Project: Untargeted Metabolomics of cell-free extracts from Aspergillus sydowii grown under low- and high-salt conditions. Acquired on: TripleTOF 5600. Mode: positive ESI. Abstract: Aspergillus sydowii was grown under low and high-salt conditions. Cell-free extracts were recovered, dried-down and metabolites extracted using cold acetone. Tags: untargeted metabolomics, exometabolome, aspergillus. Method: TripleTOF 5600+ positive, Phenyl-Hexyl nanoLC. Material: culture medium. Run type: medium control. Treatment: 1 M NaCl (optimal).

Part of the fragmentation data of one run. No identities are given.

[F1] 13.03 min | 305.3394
202.1080|1.000 123.1162|0.522 216.1257|0.463 143.0947|0.326 145.0490|0.213 250.1582|0.197 243.1500|0.190 245.1478|0.157 184.1329|0.149 203.1094|0.140 159.0638|0.136 284.1939|0.117 227.1369|0.109 81.0708|0.101

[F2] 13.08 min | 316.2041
202.1064|1.000 123.1158|0.520 216.1227|0.420 145.0506|0.322 195.0766|0.322 143.0954|0.258 227.1414|0.196 285.1866|0.194 284.1887|0.167 184.1318|0.164 81.0714|0.126 203.1060|0.121 243.1485|0.119 265.1602|0.115

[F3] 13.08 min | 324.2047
202.1068|1.000 123.1157|0.241 284.1845|0.206 145.0488|0.193 184.1310|0.176 143.0975|0.167 265.9460|0.144 245.1565|0.112 289.1615|0.108 284.6940|0.107 193.1398|0.105 81.0722|0.093 113.0581|0.093 243.1459|0.092

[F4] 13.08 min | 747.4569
674.9236|1.000 675.4230|0.520 716.9421|0.441 567.3605|0.439 717.4368|0.315 633.3853|0.306 499.3033|0.279 533.3413|0.242 216.1231|0.237 574.8817|0.232 566.3553|0.209 568.3600|0.177 566.8793|0.177 716.9749|0.165

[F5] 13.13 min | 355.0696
355.0734|1.000 267.0006|0.342 314.0899|0.159 297.1104|0.138 202.1084|0.087 337.1817|0.084 73.0479|0.048 270.1036|0.047 281.0553|0.043 143.0928|0.040 269.1039|0.039 313.0874|0.036 319.1744|0.034 302.2065|0.028

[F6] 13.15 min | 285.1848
267.1133|1.000 202.1086|0.191 123.1171|0.098 143.0945|0.083 250.1583|0.054 245.1486|0.049 213.1610|0.046 243.1476|0.044 216.1263|0.042 211.0888|0.041 227.1415|0.040 223.0872|0.040 145.0499|0.038 129.0562|0.036

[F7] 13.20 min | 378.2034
378.2051|1.000 120.0578|0.179 159.0652|0.101 202.1085|0.044 302.2099|0.033 123.1149|0.015 202.1319|0.013 203.1027|0.012 184.1375|0.011 303.2107|0.010 324.2358|0.007 203.1195|0.006

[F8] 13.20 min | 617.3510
581.3819|1.000 617.3542|0.332 367.2601|0.106 216.1208|0.058 166.1597|0.055 298.2013|0.035

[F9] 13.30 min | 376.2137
202.1095|1.000 235.1088|0.849 376.2125|0.639 346.1480|0.603 143.0945|0.529 123.1155|0.472 145.0515|0.347 86.0970|0.319 322.1808|0.296 216.1271|0.292 245.1467|0.285 250.1544|0.281 304.8520|0.238 228.1238|0.235

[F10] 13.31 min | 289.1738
244.1214|1.000 202.1049|0.417 289.1724|0.221 245.1492|0.215 212.0927|0.162 195.0757|0.140 123.1166|0.136 184.1324|0.091 258.1760|0.090 162.0774|0.085 171.1281|0.083 196.0798|0.078 81.0707|0.074 143.1014|0.062

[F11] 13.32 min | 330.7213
202.1068|1.000 258.1201|0.955 259.1245|0.552 123.1182|0.350 145.0495|0.295 143.0941|0.255 193.1373|0.228 302.1946|0.203 216.1025|0.202 228.1238|0.193 165.0940|0.192 213.0612|0.189 243.1433|0.181 284.1882|0.161

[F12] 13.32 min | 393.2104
376.1830|1.000 235.1128|0.353 86.0969|0.194 227.1481|0.112 263.1136|0.092 202.1033|0.088 202.1184|0.075 285.1878|0.072 284.1850|0.071 376.2221|0.062 375.2125|0.055 357.1194|0.053 348.1541|0.053 143.0943|0.051

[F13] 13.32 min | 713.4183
713.4247|1.000 216.1240|0.302 499.3000|0.249 298.2034|0.244 285.1830|0.027 581.3745|0.023 242.1401|0.016 166.1608|0.015 459.2713|0.014 123.1154|0.013 159.0659|0.010 324.2190|0.010

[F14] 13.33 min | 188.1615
86.0971|1.000 141.9588|0.374 160.0667|0.108 129.9480|0.097 132.1009|0.089 142.9633|0.061 113.9646|0.036 129.9613|0.030

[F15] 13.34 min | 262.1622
220.9846|1.000 198.1349|0.947 193.1410|0.935 221.1508|0.910 204.0084|0.874 244.1313|0.717 221.0592|0.637 202.1143|0.565 233.1916|0.560 158.9747|0.540 158.0019|0.538 160.0157|0.464 227.1545|0.369 142.1210|0.364

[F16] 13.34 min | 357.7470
216.1246|1.000 250.1566|0.991 202.1083|0.549 143.0948|0.436 217.1282|0.381 159.0658|0.247 251.1599|0.233 123.1178|0.226 203.1124|0.177 325.2235|0.122 324.2216|0.112 184.1351|0.094 342.2477|0.092 245.1510|0.088

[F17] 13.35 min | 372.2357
372.2412|1.000 158.1187|0.365 356.0711|0.118 267.9998|0.052 123.1187|0.034 267.0012|0.025 184.1337|0.014 240.1977|0.013 101.0600|0.012

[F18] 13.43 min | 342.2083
202.1089|1.000 216.1238|0.509 123.1177|0.370 143.0952|0.339 250.1559|0.286 145.0483|0.240 245.1525|0.163 322.1760|0.146 284.1848|0.145 243.1480|0.133 227.1366|0.117 159.0654|0.114 324.2189|0.108 203.1133|0.103

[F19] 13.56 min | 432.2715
216.1239|1.000 218.1293|0.935 217.1271|0.905 123.1174|0.087 159.0651|0.069 300.2092|0.047 124.1208|0.046 244.1458|0.040 160.0687|0.040 161.0706|0.039 176.0910|0.037 243.1437|0.034

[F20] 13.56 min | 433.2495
433.2540|1.000 218.1287|0.164 217.1257|0.159 216.1229|0.107 219.1286|0.099 159.0632|0.020 124.1193|0.017 202.1065|0.015 123.1148|0.011 161.0661|0.011 243.1323|0.009 299.2043|0.008 162.0683|0.008 298.2099|0.007

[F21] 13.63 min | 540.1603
406.0922|1.000 302.0449|0.613 260.0351|0.537 328.0593|0.158 303.0498|0.120 243.0309|0.107 284.0431|0.104 352.0781|0.075 540.1677|0.073 388.0823|0.062 272.0397|0.061 370.0679|0.059 298.0502|0.058 314.0410|0.054

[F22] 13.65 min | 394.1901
235.1076|1.000 132.1021|0.478 202.1073|0.149 206.1369|0.127 86.0966|0.094 376.1950|0.090 263.0970|0.079 171.1014|0.075 394.1874|0.072 123.1198|0.059 217.1044|0.053 279.1802|0.047 384.7337|0.044 184.1331|0.043

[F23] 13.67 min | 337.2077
202.1074|1.000 123.1166|0.410 143.0946|0.406 228.1221|0.276 337.2069|0.270 227.1359|0.219 216.1224|0.192 245.1462|0.191 261.8351|0.181 265.8344|0.146 250.1558|0.139 216.1327|0.126 159.0757|0.125 256.1560|0.123

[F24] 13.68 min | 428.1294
410.1258|1.000 235.1068|0.171 345.2217|0.091 382.1284|0.084 368.1100|0.066 214.1060|0.064 387.1873|0.055 263.1035|0.050 202.1064|0.046 240.0281|0.035 284.1955|0.032

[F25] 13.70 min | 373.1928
357.0680|1.000 268.9976|0.437 345.2260|0.160 266.9995|0.103 268.0022|0.076 355.0695|0.055 73.0482|0.054 283.0503|0.049 202.1048|0.040 279.1434|0.038 149.0960|0.033

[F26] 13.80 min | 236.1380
236.1391|1.000 180.0788|0.172 159.0649|0.032 177.9919|0.024 218.2076|0.021 190.0268|0.021 179.0694|0.018 194.1131|0.017 218.0828|0.016 136.0756|0.014 218.1938|0.014 131.9841|0.012 190.0864|0.010 105.0345|0.010

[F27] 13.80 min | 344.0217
202.1067|1.000 136.0594|0.653 143.0934|0.562 145.0507|0.393 81.0746|0.294 245.1636|0.284 324.2108|0.261 256.1233|0.232 245.1547|0.227 244.1462|0.227 243.1502|0.226 202.1177|0.206 123.1123|0.201 184.1293|0.197

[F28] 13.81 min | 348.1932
348.1961|1.000 202.1075|0.284 120.0573|0.184 123.1169|0.155 324.2194|0.131 227.1404|0.124 190.1333|0.087 143.0970|0.087 184.1354|0.086 113.0600|0.081 284.6937|0.075 245.1544|0.065 81.0723|0.057 202.1228|0.054

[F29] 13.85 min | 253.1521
253.1522|1.000 235.1405|0.536 197.1152|0.229 207.1414|0.093 193.0990|0.090 235.1015|0.049 217.1718|0.047 211.9270|0.047 165.1324|0.041 217.1173|0.036 179.0788|0.032 165.0554|0.031 202.1114|0.023 193.1372|0.022

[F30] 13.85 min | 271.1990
271.2005|1.000 174.1534|0.086 253.0982|0.082 229.2272|0.082 70.0680|0.073 183.0703|0.065 169.1289|0.053 229.2073|0.051 229.0861|0.040 225.0498|0.033 253.1419|0.031 123.1185|0.030 183.0417|0.029 253.1614|0.028

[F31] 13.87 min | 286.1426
130.0650|1.000 131.0690|0.529 132.0746|0.328 202.1127|0.114 226.0547|0.077 171.0631|0.070 216.0990|0.068 145.0447|0.066 134.0878|0.061 172.0617|0.057 269.1291|0.054 123.1158|0.044 170.0600|0.043 258.1101|0.042

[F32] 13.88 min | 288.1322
195.0779|1.000 288.1319|0.384 202.1077|0.201 125.0688|0.100 153.0666|0.072 123.1190|0.065 195.9508|0.063 270.1549|0.061 132.0702|0.057 270.2336|0.054 193.1387|0.051 85.0664|0.047 175.1157|0.046 188.9875|0.042

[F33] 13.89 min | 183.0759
155.0474|1.000 141.9621|0.663 127.0174|0.510 98.9848|0.396 105.0360|0.245 137.9672|0.235 165.0924|0.205 138.9659|0.170 141.9468|0.162 109.0211|0.159 97.9714|0.142 108.9941|0.067 80.9942|0.058 155.0795|0.050

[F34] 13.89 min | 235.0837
235.0874|1.000 217.1998|0.044 207.0935|0.024 179.1020|0.014 217.1316|0.009 175.1447|0.008 123.0445|0.008 206.0845|0.007 189.0071|0.007 109.1002|0.005

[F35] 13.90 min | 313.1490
120.0817|1.000 202.1089|0.693 123.1172|0.327 285.1893|0.179 184.1317|0.157 149.0207|0.153 145.0532|0.151 143.0939|0.139 245.1583|0.136 193.1396|0.134 166.0839|0.124 295.1218|0.116 245.1381|0.091 81.0730|0.087

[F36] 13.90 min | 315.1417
133.0654|1.000 123.1197|0.121 279.1286|0.117 297.1101|0.107 227.1751|0.105 217.1217|0.103 223.0618|0.093 216.1262|0.091 129.0578|0.088 297.1255|0.080 154.0764|0.048 227.1525|0.047 145.0475|0.047 69.0359|0.042

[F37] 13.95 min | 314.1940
123.1169|1.000 216.1297|0.908 279.1248|0.861 174.0720|0.713 202.1056|0.622 162.0506|0.524 143.0963|0.493 216.1162|0.454 258.8674|0.414 202.1168|0.403 162.0726|0.393 156.0717|0.386 184.1198|0.280 284.6879|0.261

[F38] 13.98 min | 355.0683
355.0718|1.000 267.0021|0.435 337.1594|0.213 309.1229|0.120 291.1093|0.106 73.0485|0.075 202.1158|0.066 314.0901|0.044 337.1141|0.040 202.1036|0.040 184.1331|0.029 145.0500|0.026 285.0132|0.024 314.0689|0.022

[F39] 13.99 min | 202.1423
132.1035|1.000 156.1387|0.860 86.0990|0.483 184.1351|0.371 156.1062|0.130 71.0513|0.078 90.0554|0.044 128.9550|0.040 155.9836|0.039

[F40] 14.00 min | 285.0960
268.9871|1.000 267.1200|0.942 202.1083|0.392 130.0638|0.334 131.0688|0.285 267.1785|0.232 123.1199|0.205 267.0015|0.164 239.1185|0.151 269.0146|0.144 215.8858|0.144 249.1493|0.139 155.0888|0.119 249.1090|0.118

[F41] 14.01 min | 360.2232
202.1064|1.000 123.1176|0.396 216.1240|0.308 143.0945|0.274 250.1545|0.206 245.1453|0.201 184.1346|0.179 227.1426|0.143 190.1250|0.132 162.0718|0.128 328.6973|0.123 284.1837|0.123 342.2058|0.122 267.1717|0.119

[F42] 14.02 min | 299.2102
283.0497|1.000 299.2091|0.804 258.1698|0.525 133.0661|0.255 202.1082|0.254 171.1259|0.232 123.1163|0.121 281.0477|0.111 186.9996|0.111 113.0598|0.071 281.1433|0.070 165.0781|0.069 145.0558|0.069 243.0678|0.067

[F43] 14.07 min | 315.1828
202.1124|1.000 315.1830|0.810 123.1200|0.300 228.1235|0.214 143.0979|0.188 223.0664|0.170 245.1532|0.163 281.0457|0.149 145.0475|0.124 227.1389|0.113 243.1560|0.103 120.0578|0.102 284.1843|0.087 170.1161|0.081

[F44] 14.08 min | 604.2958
604.2973|1.000 360.1666|0.706 568.3686|0.695 246.1334|0.312 159.0629|0.065 123.1162|0.040 486.2906|0.037 320.1279|0.036 206.0989|0.032 216.1249|0.031 390.1731|0.029 189.0861|0.026

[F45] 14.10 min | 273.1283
255.1154|1.000 237.1101|0.227 227.1273|0.111 213.1036|0.098 185.1157|0.097 167.1066|0.083 132.1009|0.075 255.1655|0.070 190.9854|0.052 227.1694|0.052 227.0667|0.052 209.1184|0.051 185.1056|0.047 202.1050|0.046

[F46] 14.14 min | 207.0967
207.0964|1.000 189.0898|0.145 189.1693|0.047 189.0214|0.047 143.0893|0.038 179.1055|0.035 161.0881|0.033 189.0553|0.031 160.9442|0.029 149.0273|0.028 128.9494|0.027 121.0066|0.019 149.0532|0.014 147.1165|0.014

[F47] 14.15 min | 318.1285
192.1021|1.000 318.1295|0.528 265.1493|0.408 123.1160|0.388 145.0491|0.338 202.1058|0.281 284.1948|0.230 181.0457|0.225 181.0577|0.225 143.0925|0.200 272.1639|0.175 301.1605|0.105 283.0442|0.102 272.2635|0.100

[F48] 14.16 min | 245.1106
204.0086|1.000 128.9518|0.579 199.0993|0.539 227.1310|0.480 120.0808|0.418 186.9815|0.348 157.1367|0.319 199.1270|0.270 158.0023|0.240 157.0509|0.239 157.1163|0.080 130.9768|0.073 71.0840|0.054

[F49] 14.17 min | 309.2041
202.1067|1.000 221.1532|0.761 291.1944|0.728 183.1125|0.687 117.0906|0.633 59.0520|0.538 273.1807|0.532 175.1314|0.477 145.0486|0.399 291.1648|0.374 193.1460|0.366 165.0899|0.339 245.1462|0.309 284.1866|0.291

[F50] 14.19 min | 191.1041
191.1049|1.000 173.0986|0.736 133.0659|0.386 131.0875|0.137 145.1203|0.089 145.1049|0.061 71.0536|0.058 149.9536|0.045 145.0931|0.033 121.0593|0.030 105.0340|0.028

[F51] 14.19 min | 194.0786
194.0795|1.000 177.0787|0.974 159.0676|0.505 146.0624|0.382 132.0797|0.095 176.0726|0.085 160.0764|0.083 144.0446|0.075 148.0383|0.063 148.0710|0.048 133.0510|0.045 158.0665|0.032

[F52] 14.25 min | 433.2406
392.2311|1.000 202.1075|0.704 333.2136|0.332 284.1879|0.241 227.1736|0.224 123.1162|0.208 184.1351|0.176 391.7225|0.168 298.1672|0.147 332.7191|0.134 345.1133|0.122 415.2203|0.106 371.2399|0.104 291.6783|0.099

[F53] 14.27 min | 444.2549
227.1745|1.000 230.1366|0.504 216.1190|0.488 228.1765|0.394 426.2165|0.391 214.1306|0.277 168.1754|0.276 344.2418|0.176 202.1091|0.135 398.1871|0.095 81.0746|0.043

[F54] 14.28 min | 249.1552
207.0836|1.000 249.1533|0.835 231.1198|0.216 157.1035|0.205 75.0289|0.096 137.0629|0.077 129.0723|0.051 231.1383|0.050 185.1194|0.033 161.9722|0.031

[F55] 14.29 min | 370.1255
329.0971|1.000 281.0801|0.730 283.0930|0.461 225.0177|0.375 347.1172|0.240 311.1091|0.228 324.1663|0.225 268.0388|0.218 202.1087|0.166 352.2446|0.136 227.0370|0.128 245.1436|0.126 301.1012|0.105 253.1189|0.103

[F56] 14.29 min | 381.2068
381.2033|1.000 227.1753|0.901 202.1179|0.734 363.1760|0.530 120.0558|0.292 123.1171|0.189 274.1440|0.169 346.1503|0.164 346.1678|0.158 266.0359|0.139 360.1572|0.135 284.1966|0.124 363.1361|0.119 324.2167|0.118

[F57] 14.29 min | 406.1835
206.0810|1.000 406.1856|0.963 224.0914|0.293 228.1780|0.241 227.1769|0.227 205.0509|0.163 162.0627|0.090 280.1598|0.053 202.1100|0.045 388.1654|0.036 205.0663|0.034 245.1502|0.032

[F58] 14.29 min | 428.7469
322.1775|1.000 250.1562|0.775 216.1240|0.510 202.1086|0.435 360.1649|0.416 143.0952|0.381 346.1481|0.352 428.7513|0.334 123.1172|0.243 159.0645|0.220 416.2386|0.194 243.1473|0.180 215.1170|0.179 373.2091|0.169

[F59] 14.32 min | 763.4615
311.1286|1.000 537.2985|0.222 329.1410|0.138 491.2964|0.086 265.1255|0.042 283.1405|0.039

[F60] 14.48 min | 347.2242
202.1145|1.000 216.1247|0.766 202.1039|0.763 203.1091|0.648 347.2201|0.628 329.1821|0.604 258.1714|0.598 123.1166|0.592 275.8569|0.493 143.0933|0.489 189.1284|0.440 145.0476|0.364 261.8366|0.332 326.2243|0.324
